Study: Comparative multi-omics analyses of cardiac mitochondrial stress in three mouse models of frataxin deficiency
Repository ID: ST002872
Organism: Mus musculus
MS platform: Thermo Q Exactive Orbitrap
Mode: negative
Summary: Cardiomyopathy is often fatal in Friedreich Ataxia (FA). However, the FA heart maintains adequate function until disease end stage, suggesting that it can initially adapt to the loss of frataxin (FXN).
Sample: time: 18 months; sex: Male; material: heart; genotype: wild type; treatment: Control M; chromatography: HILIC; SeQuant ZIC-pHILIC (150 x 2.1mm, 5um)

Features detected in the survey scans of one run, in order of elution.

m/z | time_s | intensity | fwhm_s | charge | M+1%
877.156 | 655 | 8.7e4 | 7 | - | -
277.051 | 655 | 6.5e4 | 13 | - | -
376.101 | 655 | 6.5e4 | 13 | - | -
210.972 | 655 | 5.2e4 | 8 | - | -
246.057 | 655 | 4.5e4 | 15 | - | -
80.975 | 655 | 4.5e4 | 23 | - | -
252.884 | 655 | 4.4e4 | 12 | - | -
144.006 | 655 | 4.0e4 | 22 | - | -
273.101 | 655 | 3.7e4 | 15 | - | -
362.102 | 655 | 3.6e4 | 12 | - | -
330.059 | 655 | 3.4e4 | 11 | - | -
146.867 | 655 | 3.1e4 | 6 | - | -
244.023 | 655 | 3.1e4 | 10 | - | -
164.012 | 655 | 3.0e4 | 11 | - | -
169.050 | 655 | 2.8e4 | 55 | - | -
151.026 | 655 | 2.6e4 | 29 | - | -
92.928 | 656 | 1.4e5 | 16 | - | -
176.056 | 656 | 1.4e5 | 16 | - | -
170.833 | 656 | 1.1e5 | 15 | - | -
148.061 | 656 | 9.4e4 | 64 | - | -
94.925 | 656 | 9.2e4 | 16 | - | -
272.007 | 656 | 7.3e4 | 7 | - | -
318.042 | 656 | 7.0e4 | 13 | - | -
357.141 | 656 | 4.9e4 | 10 | - | -
183.006 | 656 | 4.4e4 | 17 | - | -
154.934 | 656 | 3.7e4 | 11 | - | -
254.882 | 656 | 3.7e4 | 10 | - | -
556.164 | 656 | 3.5e4 | 6 | - | -
259.093 | 656 | 3.3e4 | 6 | - | -
163.003 | 656 | 3.2e4 | 39 | - | -
330.130 | 656 | 3.1e4 | 7 | - | -
222.062 | 656 | 2.8e4 | 9 | - | -
332.075 | 656 | 2.5e4 | 6 | - | -
209.066 | 657 | 1.3e5 | 13 | - | -
140.012 | 657 | 1.2e5 | 7 | - | -
72.009 | 657 | 1.2e5 | 16 | - | -
231.098 | 657 | 1.0e5 | 18 | - | -
158.046 | 657 | 7.3e4 | 412 | - | -
168.836 | 657 | 6.5e4 | 17 | - | -
172.830 | 657 | 6.4e4 | 15 | - | -
132.868 | 657 | 6.3e4 | 23 | - | -
268.050 | 657 | 6.0e4 | 11 | - | -
132.946 | 657 | 4.9e4 | 12 | - | -
130.014 | 657 | 4.4e4 | 23 | - | -
189.077 | 657 | 3.9e4 | 11 | - | -
155.010 | 657 | 3.8e4 | 21 | - | -
293.099 | 657 | 3.3e4 | 6 | - | -
171.006 | 657 | 3.2e4 | 11 | - | -
148.044 | 657 | 3.1e4 | 47 | - | -
207.008 | 657 | 2.7e4 | 19 | - | -
142.917 | 657 | 2.6e4 | 6 | - | -
299.103 | 659 | 9.3e4 | 7 | - | -
116.972 | 659 | 8.3e4 | 27 | - | -
132.900 | 659 | 7.3e4 | 24 | - | -
127.999 | 659 | 6.7e4 | 21 | - | -
104.039 | 659 | 5.6e4 | 6 | - | -
106.039 | 659 | 5.1e4 | 8 | - | -
190.035 | 659 | 4.9e4 | 17 | - | -
116.983 | 659 | 4.3e4 | 29 | - | -
115.999 | 659 | 2.9e4 | 12 | - | -
83.014 | 659 | 2.5e4 | 15 | - | -
273.109 | 660 | 7.3e4 | 10 | - | -
343.081 | 660 | 6.7e4 | 12 | - | -
128.030 | 660 | 6.2e4 | 6 | - | -
104.032 | 660 | 5.2e4 | 13 | - | -
305.064 | 660 | 5.2e4 | 19 | - | -
493.052 | 660 | 4.8e4 | 5 | - | -
266.088 | 660 | 4.6e4 | 10 | - | -
157.062 | 660 | 3.8e4 | 22 | - | -
200.056 | 660 | 3.8e4 | 30 | - | -
414.118 | 660 | 3.3e4 | 6 | - | -
332.058 | 660 | 3.3e4 | 11 | - | -
181.062 | 660 | 2.8e4 | 50 | - | -
233.030 | 660 | 2.8e4 | 38 | - | -
686.098 | 661 | 8.6e4 | 11 | 1 | 35
198.008 | 661 | 5.7e4 | 22 | - | -
193.035 | 661 | 4.9e4 | 15 | - | -
232.046 | 661 | 4.8e4 | 12 | - | -
204.034 | 661 | 4.5e4 | 10 | - | -
175.085 | 661 | 4.2e4 | 17 | - | -
237.037 | 661 | 2.8e4 | 5 | - | -
194.955 | 661 | 2.8e4 | 23 | - | -
304.049 | 661 | 2.7e4 | 24 | - | -
182.009 | 661 | 2.2e4 | 7 | - | -
425.982 | 662 | 1.3e5 | 8 | - | -
427.979 | 662 | 1.2e5 | 7 | - | -
688.171 | 662 | 9.2e4 | 13 | 1 | 33
382.032 | 662 | 8.3e4 | 10 | - | -
202.072 | 662 | 7.8e4 | 12 | - | -
204.015 | 662 | 6.0e4 | 21 | - | -
207.014 | 662 | 4.0e4 | 25 | - | -
444.032 | 663 | 8.5e4 | 12 | - | -
179.997 | 663 | 5.3e4 | 23 | - | -
250.093 | 663 | 4.4e4 | 22 | - | -
409.051 | 663 | 4.3e4 | 7 | - | -
294.029 | 663 | 3.3e4 | 17 | - | -
104.043 | 663 | 2.6e4 | 60 | - | -
301.042 | 663 | 2.1e4 | 6 | - | -
272.044 | 665 | 1.4e5 | 16 | - | -
715.100 | 665 | 1.1e5 | 10 | 1 | 29
73.793 | 665 | 1.0e5 | 11 | - | -
128.030 | 665 | 6.9e4 | 18 | - | -
77.016 | 665 | 6.9e4 | 7 | - | -
167.046 | 665 | 5.6e4 | 418 | - | -
301.033 | 665 | 5.4e4 | 11 | - | -
73.905 | 665 | 4.4e4 | 11 | - | -
356.103 | 665 | 4.0e4 | 18 | - | -
270.946 | 665 | 3.8e4 | 6 | - | -
155.071 | 665 | 3.7e4 | 29 | - | -
538.082 | 666 | 1.4e5 | 11 | 1 | 24
249.055 | 666 | 8.5e4 | 16 | - | -
86.516 | 666 | 6.3e4 | 13 | - | -
556.093 | 666 | 3.8e4 | 10 | - | -
253.093 | 666 | 3.4e4 | 32 | - | -
128.046 | 666 | 2.9e4 | 15 | - | -
256.236 | 666 | 2.8e4 | 28 | - | -
220.032 | 667 | 1.1e5 | 10 | - | -
542.113 | 667 | 4.1e4 | 13 | - | -
163.061 | 667 | 2.9e4 | 18 | - | -
150.001 | 667 | 2.7e4 | 16 | - | -
633.122 | 668 | 1.2e5 | 12 | 1 | 22
332.044 | 668 | 1.1e5 | 17 | - | -
876.183 | 668 | 8.5e4 | 10 | - | -
445.980 | 668 | 7.7e4 | 10 | - | -
78.958 | 668 | 4.6e4 | 15 | - | -
125.900 | 668 | 2.9e4 | 11 | - | -
128.010 | 668 | 2.9e4 | 40 | - | -
263.035 | 668 | 2.5e4 | 23 | - | -
112.012 | 668 | 1.8e4 | 21 | - | -
205.035 | 668 | 1.7e4 | 17 | - | -
190.014 | 670 | 5.6e4 | 118 | - | -
199.097 | 670 | 1.6e4 | 27 | - | -
428.058 | 671 | 8.5e4 | 12 | - | -
139.051 | 671 | 4.1e4 | 52 | - | -
847.182 | 671 | 3.2e4 | 10 | - | -
401.129 | 672 | 5.8e4 | 18 | - | -
78.959 | 672 | 4.2e4 | 21 | - | -
388.000 | 672 | 4.0e4 | 9 | - | -
122.985 | 672 | 3.9e4 | 11 | - | -
357.154 | 672 | 2.9e4 | 6 | - | -
117.075 | 672 | 2.7e4 | 34 | - | -
217.083 | 672 | 2.4e4 | 12 | - | -
111.045 | 672 | 2.3e4 | 52 | - | -
131.054 | 672 | 1.8e4 | 15 | - | -
145.041 | 672 | 1.8e4 | 11 | - | -
386.002 | 673 | 3.1e4 | 7 | - | -
72.574 | 673 | 3.0e4 | 7 | - | -
187.072 | 673 | 2.5e4 | 11 | - | -
157.036 | 673 | 1.3e4 | 10 | - | -
341.109 | 674 | 9.9e4 | 21 | - | -
836.204 | 674 | 5.9e4 | 10 | 1 | 32
157.025 | 674 | 2.2e4 | 15 | - | -
119.024 | 674 | 2.0e4 | 7 | - | -
239.140 | 674 | 2.0e4 | 18 | - | -
250.145 | 674 | 1.8e4 | 13 | - | -
118.030 | 674 | 1.8e4 | 33 | - | -
144.038 | 674 | 1.7e4 | 12 | - | -
489.142 | 676 | 1.2e5 | 10 | - | -
593.143 | 676 | 1.0e5 | 11 | 1 | 26
306.062 | 676 | 9.3e4 | 16 | - | -
285.022 | 676 | 6.6e4 | 12 | - | -
89.027 | 676 | 5.9e4 | 12 | - | -
243.098 | 676 | 4.5e4 | 17 | - | -
221.066 | 676 | 4.3e4 | 52 | - | -
960.221 | 676 | 3.2e4 | 9 | - | -
297.022 | 676 | 2.4e4 | 12 | - | -
180.041 | 676 | 1.9e4 | 12 | - | -
272.089 | 677 | 9.7e4 | 16 | - | -
671.156 | 677 | 6.1e4 | 15 | - | -
171.041 | 677 | 1.6e4 | 12 | - | -
498.103 | 678 | 7.8e4 | 12 | - | -
76.521 | 678 | 5.3e4 | 15 | - | -
796.225 | 678 | 5.1e4 | 10 | - | -
675.121 | 678 | 4.7e4 | 16 | - | -
318.076 | 678 | 2.9e4 | 11 | - | -
404.042 | 678 | 2.8e4 | 7 | - | -
334.125 | 678 | 2.3e4 | 10 | - | -
284.267 | 678 | 2.0e4 | 25 | - | -
173.056 | 678 | 1.7e4 | 17 | - | -
86.025 | 679 | 6.3e4 | 164 | - | -
406.001 | 679 | 4.0e4 | 15 | - | -
121.041 | 679 | 3.7e4 | 19 | - | -
329.061 | 679 | 3.5e4 | 17 | - | -
177.048 | 679 | 2.7e4 | 13 | - | -
433.087 | 679 | 2.5e4 | 12 | - | -
241.012 | 679 | 2.2e4 | 22 | - | -
175.051 | 679 | 2.2e4 | 21 | - | -
148.015 | 679 | 2.1e4 | 21 | - | -
119.039 | 679 | 1.9e4 | 5 | - | -
169.098 | 679 | 1.9e4 | 12 | - | -
109.008 | 679 | 1.8e4 | 11 | - | -
635.142 | 680 | 1.1e5 | 11 | 1 | 35
169.087 | 680 | 4.7e4 | 385 | - | -
125.900 | 680 | 3.5e4 | 6 | - | -
145.087 | 680 | 2.9e4 | 30 | - | -
198.053 | 680 | 2.4e4 | 12 | - | -
118.005 | 680 | 2.2e4 | 6 | - | -
106.005 | 682 | 1.0e5 | 186 | - | -
121.999 | 682 | 9.6e4 | 117 | - | -
516.117 | 682 | 2.1e4 | 9 | - | -
